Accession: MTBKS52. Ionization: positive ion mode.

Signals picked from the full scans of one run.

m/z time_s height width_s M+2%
584.209 908 1.3e1 5 -
182.965 908 5.9e1 12 -
542.199 908 4.9e1 5 -
284.909 908 4.3e1 8 -
715.186 908 1.9e1 5 -
523.499 908 1.5e1 5 -
975.569 908 1.5e1 6 -
223.988 909 4.1e1 8 -
309.301 909 3.2e1 5 -
520.486 909 2.6e1 8 -
239.235 909 2.5e1 14 -
146.980 909 2.4e1 3 -
547.501 909 1.9e1 3 -
115.966 909 5.7e1 8 -
138.979 909 3.6e1 6 -
540.542 909 3.5e1 3 -
549.518 909 1.9e1 7 -
498.484 909 1.9e1 5 -
113.965 909 1.7e1 7 -
113.518 909 1.6e1 19 -
639.140 909 1.3e1 3 -
101.011 910 3.5e1 13 -
256.906 910 2.1e1 5 -
646.631 910 2.1e1 6 -
644.596 910 2.0e1 3 -
241.889 910 1.5e1 7 -
581.189 910 1.5e1 6 -
622.621 910 2.8e1 8 -
468.279 910 2.1e1 9 -
313.898 910 2.0e1 5 -
592.560 911 3.6e1 4 -
538.202 911 2.5e1 5 -
550.522 911 4.0e1 8 -
524.506 911 3.8e1 9 -
709.091 911 2.1e1 6 -
529.241 911 2.1e1 7 -
182.189 911 1.7e1 5 -
506.466 911 1.6e1 3 -
570.614 911 1.6e1 5 -
522.500 912 3.5e1 12 -
496.489 912 3.0e1 6 -
634.618 912 3.0e1 9 -
643.119 912 2.7e1 5 -
582.590 912 2.4e1 4 -
715.195 912 2.2e1 4 -
635.627 912 2.0e1 4 -
553.539 912 1.9e1 9 -
514.529 912 1.7e1 6 -
538.530 912 4.1e1 5 -
114.015 912 3.2e1 26 -
530.330 912 3.1e1 3 -
574.529 912 2.4e1 4 -
595.594 912 1.6e1 3 -
186.977 913 4.6e1 5 -
381.210 913 2.8e1 5 -
829.511 913 2.6e1 3 -
596.598 913 2.5e1 4 -
564.537 913 4.5e1 5 -
632.608 913 3.1e1 14 -
304.978 913 2.4e1 10 -
1025.471 913 2.4e1 11 -
687.135 913 2.2e1 4 -
124.966 913 1.6e1 13 -
167.984 913 1.3e1 4 -
101.010 914 4.3e1 23 -
592.574 914 4.3e1 6 -
142.992 914 3.8e1 5 -
620.598 914 3.8e1 6 -
580.198 914 3.4e1 5 -
560.518 914 3.0e1 8 -
969.549 914 3.0e1 4 -
484.488 914 1.9e1 5 -
684.151 914 1.7e1 9 -
223.994 914 3.9e1 5 -
641.135 914 2.9e1 6 -
638.642 914 2.2e1 4 -
465.257 915 3.3e1 11 -
616.564 915 2.4e1 4 -
100.012 915 6.1e1 43 -
494.817 915 2.7e1 11 -
337.274 915 1.8e1 4 -
144.984 916 5.0e1 5 -
564.546 916 4.5e1 10 -
100.957 916 2.4e1 11 -
380.341 916 2.3e1 7 -
578.561 916 3.6e1 5 -
117.959 916 3.1e1 12 -
338.333 916 2.9e1 5 -
447.239 916 2.0e1 7 -
683.129 916 1.5e1 6 -
223.990 917 3.8e1 9 -
284.910 917 3.7e1 4 -
610.608 917 2.8e1 2 -
676.653 917 2.1e1 5 -
647.626 917 1.7e1 5 -
247.878 917 1.3e1 5 -
590.562 917 3.4e1 19 -
829.506 917 3.1e1 3 -
682.152 917 2.6e1 7 -
114.019 917 2.5e1 4 -
